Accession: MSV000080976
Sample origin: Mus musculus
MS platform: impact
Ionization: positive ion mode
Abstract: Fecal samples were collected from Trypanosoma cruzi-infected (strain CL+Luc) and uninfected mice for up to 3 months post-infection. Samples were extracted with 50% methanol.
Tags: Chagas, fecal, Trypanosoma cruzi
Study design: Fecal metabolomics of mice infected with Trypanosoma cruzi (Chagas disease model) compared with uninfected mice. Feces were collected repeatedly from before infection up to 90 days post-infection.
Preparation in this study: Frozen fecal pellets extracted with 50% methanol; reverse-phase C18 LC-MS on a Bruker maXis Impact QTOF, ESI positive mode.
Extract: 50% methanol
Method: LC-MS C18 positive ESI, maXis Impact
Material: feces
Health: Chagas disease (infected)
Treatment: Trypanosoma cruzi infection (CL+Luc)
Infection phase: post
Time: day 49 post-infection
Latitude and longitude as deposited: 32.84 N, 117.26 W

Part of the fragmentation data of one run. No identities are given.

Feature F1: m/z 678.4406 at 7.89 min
mz: 678.4368 117.0976 175.1371 131.0771 649.4393 99.0869 642.9325 157.1090 642.4224 371.2415
Abund: 999 49 38 24 20 20 20 18 18 18

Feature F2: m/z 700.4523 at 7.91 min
mz: 700.4509 175.1386 117.0960 186.1286 681.4015 233.1785 623.3617 184.0793 671.9510 565.3154
Abund: 999 48 44 19 16 15 15 15 15 14

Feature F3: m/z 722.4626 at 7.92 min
mz: 722.4648 117.0980 175.1387 157.1081 389.2591 377.1774 693.4563 719.5143 233.1808 131.0752
Abund: 999 60 37 32 27 24 22 21 21 20

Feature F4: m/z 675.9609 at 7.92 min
mz: 117.0977 175.1399 672.4453 649.4360 103.0470 99.0874 233.1815 579.3336 637.3770 463.2520
Abund: 999 724 538 496 401 381 377 368 315 295

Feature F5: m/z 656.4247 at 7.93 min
mz: 656.4252 117.0977 627.4210 175.1390 419.2283 233.1814 620.9188 103.0462 620.4148 87.0493
Abund: 999 42 24 21 19 15 15 14 13 13

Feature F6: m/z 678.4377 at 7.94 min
mz: 678.4371 117.0957 175.1396 233.1776 649.4373 521.2976 579.3328 463.2569 313.2031 637.3789
Abund: 999 38 30 19 18 16 16 15 15 14

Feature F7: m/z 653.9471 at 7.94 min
mz: 175.1384 117.0976 103.0454 593.3462 651.4052 535.3135 650.4296 627.4161 419.2251 233.1808
Abund: 999 874 523 508 471 443 400 383 382 343

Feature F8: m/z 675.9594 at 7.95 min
mz: 117.0967 175.1383 672.4516 637.3702 233.1802 405.2124 389.2566 521.2971 579.3355 649.9370
Abund: 999 795 780 434 428 357 353 326 313 313

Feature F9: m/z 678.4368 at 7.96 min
mz: 678.4371 117.0977 175.1380 649.4375 637.3763 233.1809 131.0771 521.2972 313.2036 389.2556
Abund: 999 52 30 25 19 19 18 18 17 16

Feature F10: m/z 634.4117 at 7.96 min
mz: 634.4113 117.0968 175.1369 605.4059 103.0458 375.2043 631.4094 549.3260 157.1113 607.3696
Abund: 999 39 28 24 19 15 15 15 14 13

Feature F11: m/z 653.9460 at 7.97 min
mz: 117.0974 175.1381 419.2270 593.3483 650.4343 103.0453 651.3919 535.3121 389.2546 627.4139
Abund: 999 691 474 470 451 405 383 361 359 318

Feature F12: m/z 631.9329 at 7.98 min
mz: 117.0976 175.1382 433.2438 103.0456 628.4189 375.2043 233.1757 605.9073 491.2770 605.4105
Abund: 999 782 722 697 639 548 525 510 490 490
